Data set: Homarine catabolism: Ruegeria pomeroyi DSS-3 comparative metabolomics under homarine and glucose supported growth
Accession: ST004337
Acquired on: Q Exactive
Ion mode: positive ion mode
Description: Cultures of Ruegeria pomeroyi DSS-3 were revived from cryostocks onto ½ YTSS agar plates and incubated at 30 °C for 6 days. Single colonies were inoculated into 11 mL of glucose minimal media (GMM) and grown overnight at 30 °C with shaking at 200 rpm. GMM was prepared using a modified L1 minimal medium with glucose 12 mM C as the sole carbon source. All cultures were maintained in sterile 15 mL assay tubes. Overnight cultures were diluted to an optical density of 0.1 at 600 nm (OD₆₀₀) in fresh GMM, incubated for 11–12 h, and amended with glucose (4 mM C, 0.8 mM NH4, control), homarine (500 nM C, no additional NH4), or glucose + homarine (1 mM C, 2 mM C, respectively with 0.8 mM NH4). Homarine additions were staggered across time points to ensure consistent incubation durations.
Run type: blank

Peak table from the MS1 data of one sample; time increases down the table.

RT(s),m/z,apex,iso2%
92,332.1863,8.3e4,-
92,225.1485,8.1e4,-
92,442.3010,7.7e4,-
92,444.3163,6.5e4,-
92,301.1433,6.5e4,-
92,458.2955,6.0e4,-
92,258.2064,5.4e4,-
92,116.0532,5.3e4,-
92,85.0766,5.2e4,-
92,286.2013,4.9e4,-
92,229.1992,4.3e4,-
93,396.2235,1.3e5,-
93,195.1381,1.1e5,-
93,91.0548,9.8e4,-
93,246.1701,7.1e4,-
93,216.1596,7.0e4,-
93,109.1016,6.7e4,-
93,264.1805,6.6e4,-
93,318.1550,6.5e4,-
93,213.1484,6.4e4,-
93,221.1493,5.9e4,-
93,284.1858,5.5e4,-
93,288.2899,5.3e4,-
93,368.1915,4.6e4,-
93,322.2013,4.5e4,-
93,223.1693,4.3e4,-
94,249.1697,1.3e5,-
94,363.2125,1.3e5,-
94,91.0297,1.2e5,-
94,310.1860,9.8e4,-
94,354.2126,9.2e4,-
94,123.0807,8.3e4,-
94,444.2803,8.2e4,-
94,181.1223,7.5e4,-
94,356.2643,7.4e4,-
94,289.1801,7.3e4,-
94,424.2177,5.9e4,-
94,297.1483,5.3e4,-
94,211.1693,5.1e4,-
94,226.1591,4.7e4,-
94,109.0652,4.6e4,-
94,299.1274,3.7e4,-
95,308.1705,1.2e5,-
95,416.2853,9.5e4,-
95,158.1540,8.8e4,-
95,376.2135,8.4e4,-
95,384.2589,8.4e4,-
95,107.0859,6.4e4,-
95,106.0530,6.3e4,-
95,111.0808,4.9e4,-
95,121.1014,4.8e4,-
95,294.2273,4.8e4,-
95,262.1650,4.7e4,-
95,242.1752,4.6e4,-
96,234.1337,1.4e5,-
96,312.1653,1.2e5,-
96,354.1762,9.6e4,-
96,430.3011,9.3e4,-
96,336.2020,8.4e4,-
96,274.1649,7.9e4,-
96,564.3589,7.5e4,-
96,460.3117,7.2e4,-
96,94.0657,6.9e4,-
96,370.2802,6.6e4,-
96,400.2547,6.5e4,-
96,231.1591,6.4e4,-
96,502.3842,6.3e4,-
96,343.1153,5.9e4,-
96,171.1016,5.6e4,-
96,531.2843,5.5e4,-
96,252.1887,5.2e4,-
96,105.0703,5.1e4,-
96,211.1330,5.0e4,-
96,268.1391,5.0e4,-
96,366.2137,4.9e4,-
96,304.1753,4.2e4,-
97,416.2488,9.7e4,-
97,266.1961,9.2e4,-
97,199.1806,7.9e4,-
97,256.1545,6.2e4,-
97,224.1856,6.1e4,-
97,88.0511,5.8e4,-
97,62.9825,4.9e4,-
97,440.2125,4.3e4,-
97,97.0401,4.1e4,-
98,342.2487,1.3e5,-
98,346.2222,1.2e5,-
98,207.1592,1.1e5,-
98,340.1601,1.1e5,-
98,173.0810,1.0e5,-
98,386.2749,7.7e4,-
98,105.0339,7.0e4,-
98,398.2020,6.9e4,-
98,202.1439,5.7e4,-
98,148.1122,5.2e4,-
98,193.1588,4.9e4,-
98,230.2115,4.5e4,-
98,187.1264,4.0e4,-
99,350.1813,8.8e4,-
99,408.2387,7.4e4,-
